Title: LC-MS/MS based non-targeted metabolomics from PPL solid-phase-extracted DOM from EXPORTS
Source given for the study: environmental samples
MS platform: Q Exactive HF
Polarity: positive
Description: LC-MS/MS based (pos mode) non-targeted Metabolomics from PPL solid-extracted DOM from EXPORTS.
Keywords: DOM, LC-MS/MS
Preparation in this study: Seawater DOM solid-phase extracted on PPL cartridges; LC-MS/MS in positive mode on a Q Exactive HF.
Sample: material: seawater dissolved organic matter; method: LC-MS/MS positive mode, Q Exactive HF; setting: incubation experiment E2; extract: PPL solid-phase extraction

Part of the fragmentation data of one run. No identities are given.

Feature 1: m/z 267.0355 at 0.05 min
1. 73.0474 <1.000>
2. 91.0578 <0.860>
3. 229.0016 <0.356>
4. 252.9833 <0.255>
5. 265.0201 <0.207>
6. 267.0349 <0.193>
7. 227.0223 <0.103>
8. 251.0043 <0.077>
9. 225.0429 <0.061>
10. 247.0121 <0.059>
11. 211.0269 <0.059>
12. 248.9879 <0.051>
13. 114.0737 <0.041>
14. 240.9461 <0.032>
15. 75.0267 <0.028>
16. 210.9906 <0.024>
17. 59.0319 <0.024>
18. 61.0112 <0.021>

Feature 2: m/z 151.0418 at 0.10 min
1. 95.0860 <1.000>
2. 151.0420 <0.932>
3. 100.9360 <0.799>
4. 109.0654 <0.670>
5. 75.0443 <0.481>
6. 93.0549 <0.451>
7. 91.0582 <0.442>
8. 109.1016 <0.426>
9. 67.0548 <0.416>
10. 81.0706 <0.412>
11. 73.0476 <0.389>
12. 75.0263 <0.357>
13. 111.1310 <0.265>
14. 93.9198 <0.252>

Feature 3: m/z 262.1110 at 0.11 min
1. 239.0947 <1.000>
2. 73.0474 <0.492>
3. 91.0579 <0.477>
4. 221.0853 <0.127>
5. 136.9542 <0.060>
6. 96.9599 <0.048>

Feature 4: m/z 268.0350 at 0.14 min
1. 73.0474 <1.000>
2. 91.0579 <0.962>
3. 253.9835 <0.393>
4. 230.0016 <0.354>
5. 266.0205 <0.294>
6. 268.0360 <0.234>
7. 74.0469 <0.222>
8. 74.0509 <0.195>
9. 92.0579 <0.190>
10. 229.0006 <0.184>
11. 71.0059 <0.150>
12. 228.0226 <0.104>
13. 92.0628 <0.087>
14. 252.0057 <0.086>
15. 249.9912 <0.056>
16. 212.0267 <0.054>
17. 241.9482 <0.053>
18. 61.0115 <0.045>
19. 114.0737 <0.043>
20. 66.9985 <0.041>
21. 226.0439 <0.040>
22. 251.9717 <0.036>
23. 227.0234 <0.036>
24. 252.9810 <0.031>
25. 254.9561 <0.031>
26. 77.0432 <0.030>
27. 75.0274 <0.029>
28. 62.0172 <0.027>

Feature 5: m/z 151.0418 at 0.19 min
1. 151.0419 <1.000>
2. 100.9362 <0.986>
3. 95.0864 <0.696>
4. 93.0546 <0.667>
5. 81.0705 <0.589>
6. 73.0475 <0.490>
7. 93.0372 <0.429>
8. 95.0341 <0.395>
9. 91.0576 <0.378>
10. 93.0703 <0.368>
11. 105.0706 <0.357>
12. 109.1014 <0.333>
13. 57.0705 <0.324>
14. 75.0269 <0.295>

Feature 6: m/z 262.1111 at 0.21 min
1. 239.0952 <1.000>
2. 91.0578 <0.497>
3. 73.0474 <0.464>
4. 221.0845 <0.110>
5. 188.0783 <0.062>
6. 116.0534 <0.062>
7. 228.0269 <0.054>
8. 91.8990 <0.052>

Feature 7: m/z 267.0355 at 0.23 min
1. 73.0474 <1.000>
2. 91.0579 <0.939>
3. 229.0016 <0.382>
4. 252.9833 <0.272>
5. 265.0198 <0.225>
6. 267.0353 <0.223>
7. 227.0223 <0.106>
8. 251.0049 <0.084>
9. 225.0431 <0.059>
10. 247.0125 <0.059>
11. 211.0273 <0.055>
12. 114.0736 <0.052>
13. 248.9891 <0.040>
14. 240.9467 <0.036>
15. 250.9703 <0.027>
16. 210.9916 <0.026>
17. 223.0270 <0.024>
18. 61.0112 <0.023>
19. 192.9829 <0.022>

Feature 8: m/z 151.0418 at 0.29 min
1. 151.0415 <1.000>
2. 100.9357 <0.601>
3. 109.0651 <0.427>
4. 95.0860 <0.374>
5. 81.0704 <0.336>
6. 91.0581 <0.333>
7. 109.1015 <0.328>
8. 75.0444 <0.288>
9. 77.0237 <0.262>
10. 73.0471 <0.260>
11. 93.0374 <0.237>
12. 105.0700 <0.223>
13. 112.9244 <0.211>
14. 103.9334 <0.208>

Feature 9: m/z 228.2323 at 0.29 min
1. 228.2322 <1.000>
2. 204.9281 <0.153>
3. 113.9637 <0.132>
4. 223.9010 <0.107>
5. 150.9687 <0.096>
6. 132.9585 <0.095>
7. 222.9375 <0.092>
8. 90.9480 <0.086>
9. 72.9377 <0.069>
10. 131.9743 <0.067>
11. 55.9349 <0.063>
12. 205.9876 <0.063>
13. 188.0003 <0.056>
14. 181.9872 <0.054>
15. 174.0202 <0.047>
16. 172.9908 <0.047>
17. 75.0844 <0.047>
18. 205.0030 <0.045>
19. 57.0705 <0.045>
20. 84.9602 <0.042>
21. 156.0101 <0.040>
22. 112.9750 <0.039>
23. 64.9877 <0.037>
24. 103.9466 <0.037>

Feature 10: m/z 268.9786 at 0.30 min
1. 268.9784 <1.000>
2. 224.3680 <0.048>
3. 58.5167 <0.032>
4. 186.5867 <0.030>
5. 216.0195 <0.029>
6. 50.2015 <0.025>
7. 64.6729 <0.023>

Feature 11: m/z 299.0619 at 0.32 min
1. 299.0617 <1.000>
2. 283.0309 <0.125>
3. 281.0539 <0.077>
4. 230.8397 <0.059>

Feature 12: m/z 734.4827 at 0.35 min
1. 74.0971 <1.000>
2. 183.1625 <0.487>
3. 185.1595 <0.472>
4. 216.8401 <0.296>
5. 147.1857 <0.142>
6. 303.3398 <0.053>
7. 216.8168 <0.050>
8. 294.2245 <0.042>
9. 174.0270 <0.038>
10. 204.1815 <0.035>
11. 236.8746 <0.033>

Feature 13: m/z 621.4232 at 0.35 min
1. 74.0971 <1.000>
2. 183.1624 <0.551>
3. 185.1592 <0.122>
4. 147.1857 <0.113>
5. 303.3263 <0.033>

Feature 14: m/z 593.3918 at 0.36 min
1. 74.0971 <1.000>
2. 183.1624 <0.566>
3. 185.1595 <0.142>
4. 147.1856 <0.092>
5. 303.3420 <0.043>
6. 303.3083 <0.041>
7. 126.9320 <0.037>

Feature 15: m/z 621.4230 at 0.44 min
1. 74.0971 <1.000>
2. 183.1624 <0.479>
3. 185.1596 <0.124>
4. 147.1859 <0.090>
5. 303.3447 <0.026>
6. 303.3076 <0.022>

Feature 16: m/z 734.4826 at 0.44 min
1. 74.0970 <1.000>
2. 185.1595 <0.581>
3. 183.1623 <0.480>
4. 147.1858 <0.143>
5. 218.2498 <0.094>
6. 218.2256 <0.082>
7. 303.3318 <0.059>
8. 207.9511 <0.052>
9. 405.2879 <0.045>
10. 591.0965 <0.042>
11. 227.1388 <0.039>
12. 469.8588 <0.038>
13. 211.9740 <0.038>
14. 300.8470 <0.035>

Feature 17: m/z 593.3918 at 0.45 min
1. 74.0970 <1.000>
2. 183.1625 <0.695>
3. 185.1595 <0.121>
4. 147.1858 <0.099>
5. 303.3235 <0.080>
6. 109.9228 <0.035>
7. 186.9851 <0.035>

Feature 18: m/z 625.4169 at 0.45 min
1. 74.0971 <1.000>
2. 185.1592 <0.297>
3. 183.1618 <0.228>
4. 147.1857 <0.100>

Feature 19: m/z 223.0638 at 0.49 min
1. 199.9268 <1.000>
2. 128.0195 <0.653>
3. 217.9377 <0.644>
4. 129.0207 <0.525>
5. 200.9236 <0.285>
6. 223.0641 <0.247>
7. 218.9334 <0.214>
8. 86.9933 <0.178>
9. 110.0093 <0.153>
10. 68.9829 <0.128>
11. 146.0302 <0.128>
12. 200.0773 <0.113>
13. 198.9266 <0.106>
14. 218.0884 <0.103>
15. 147.0309 <0.100>
16. 100.0246 <0.099>
17. 73.0473 <0.099>
18. 87.9941 <0.097>
19. 135.0798 <0.092>
20. 82.0141 <0.088>
21. 91.0578 <0.083>
22. 111.0106 <0.075>
23. 69.9835 <0.073>
24. 106.0043 <0.073>
25. 107.0859 <0.071>
26. 171.8208 <0.070>

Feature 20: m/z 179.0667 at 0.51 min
1. 156.0506 <1.000>
2. 133.0347 <0.798>
3. 174.0611 <0.411>
4. 151.0452 <0.407>
5. 179.0648 <0.134>
6. 115.0242 <0.118>
7. 174.0251 <0.079>
8. 138.0398 <0.051>

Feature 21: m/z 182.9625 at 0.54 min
1. 162.9938 <1.000>
2. 134.9990 <0.579>
3. 153.0095 <0.285>
4. 116.9886 <0.242>
5. 144.9832 <0.162>
6. 172.9782 <0.118>
7. 98.9782 <0.100>
8. 126.9728 <0.051>
9. 160.0820 <0.025>
10. 86.9931 <0.025>
11. 160.0640 <0.023>
12. 154.9675 <0.022>
13. 158.0148 <0.022>

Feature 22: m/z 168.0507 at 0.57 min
1. 158.0663 <1.000>
2. 140.0559 <0.097>
3. 128.0195 <0.095>
4. 162.9943 <0.062>
5. 100.0247 <0.034>
6. 168.0511 <0.031>
7. 146.0298 <0.030>
8. 145.0346 <0.026>
9. 105.0035 <0.025>
10. 86.9933 <0.022>

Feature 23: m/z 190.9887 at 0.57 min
1. 128.0194 <1.000>
2. 146.0299 <0.274>
3. 190.9887 <0.262>
4. 100.0248 <0.227>
5. 185.9854 <0.197>
6. 129.0204 <0.188>
7. 105.0036 <0.175>
8. 86.9932 <0.170>
9. 110.0091 <0.140>
10. 68.9828 <0.134>
11. 82.0144 <0.117>
12. 176.9802 <0.094>
13. 180.9598 <0.091>
14. 130.0167 <0.091>
15. 118.0353 <0.078>
16. 151.0354 <0.067>
17. 162.9942 <0.047>
18. 173.9769 <0.045>
19. 147.0311 <0.045>
20. 174.9760 <0.034>
21. 101.0255 <0.033>
22. 148.0269 <0.029>
23. 123.0140 <0.026>
24. 111.0103 <0.024>
25. 187.9861 <0.024>
26. 102.0223 <0.021>

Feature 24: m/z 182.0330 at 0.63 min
1. 117.9907 <1.000>
2. 136.0011 <0.986>
3. 99.9805 <0.233>
4. 159.0173 <0.205>
5. 102.0224 <0.157>
6. 58.9541 <0.117>
7. 141.0069 <0.078>
8. 120.0326 <0.073>
9. 163.9381 <0.071>
10. 100.0247 <0.057>
11. 104.9010 <0.045>
12. 84.0124 <0.039>
13. 82.9454 <0.038>
14. 156.8976 <0.034>
15. 77.0314 <0.028>

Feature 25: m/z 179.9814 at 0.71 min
1. 100.0247 <1.000>
2. 118.0351 <0.464>
3. 82.0144 <0.357>
4. 179.9811 <0.303>
5. 123.0406 <0.044>
6. 174.9760 <0.040>
7. 141.0506 <0.036>
8. 156.9651 <0.029>
9. 157.0173 <0.022>

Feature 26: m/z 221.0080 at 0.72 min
1. 197.9918 <1.000>
2. 179.9811 <0.586>
3. 100.0247 <0.418>
4. 73.0474 <0.260>
5. 91.0579 <0.252>
6. 118.0347 <0.189>
7. 82.0142 <0.182>
8. 221.0088 <0.071>
9. 80.9481 <0.061>
10. 122.0967 <0.048>
11. 69.0342 <0.047>
12. 91.0323 <0.044>
13. 202.9969 <0.044>
14. 64.8829 <0.044>
15. 119.0854 <0.043>
16. 186.0175 <0.042>
17. 169.8173 <0.041>

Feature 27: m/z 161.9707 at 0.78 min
1. 100.0248 <1.000>
2. 118.0353 <0.604>
3. 82.0144 <0.278>
4. 123.0405 <0.040>
5. 141.0518 <0.037>
6. 73.0292 <0.026>
7. 120.9890 <0.024>
8. 106.0656 <0.023>

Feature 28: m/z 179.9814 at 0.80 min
1. 100.0248 <1.000>
2. 118.0352 <0.452>
3. 82.0144 <0.351>
4. 179.9812 <0.321>
5. 121.0888 <0.159>
6. 162.0909 <0.067>
7. 163.0617 <0.061>
8. 174.9759 <0.055>
9. 123.0406 <0.053>
10. 156.9652 <0.033>
11. 141.0505 <0.029>
12. 134.0962 <0.026>
13. 120.0807 <0.026>

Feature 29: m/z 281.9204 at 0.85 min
1. 64.0165 <1.000>
2. 264.0858 <0.139>
3. 264.1616 <0.134>
4. 136.0625 <0.128>
5. 264.1290 <0.108>
6. 178.0859 <0.107>
7. 264.7047 <0.103>
8. 77.0502 <0.101>

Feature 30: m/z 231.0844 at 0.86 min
1. 231.0831 <1.000>
2. 214.1228 <0.255>
3. 213.0667 <0.165>
4. 114.1279 <0.145>
5. 131.1545 <0.140>
6. 167.0828 <0.128>
7. 93.9803 <0.122>
8. 93.0705 <0.104>
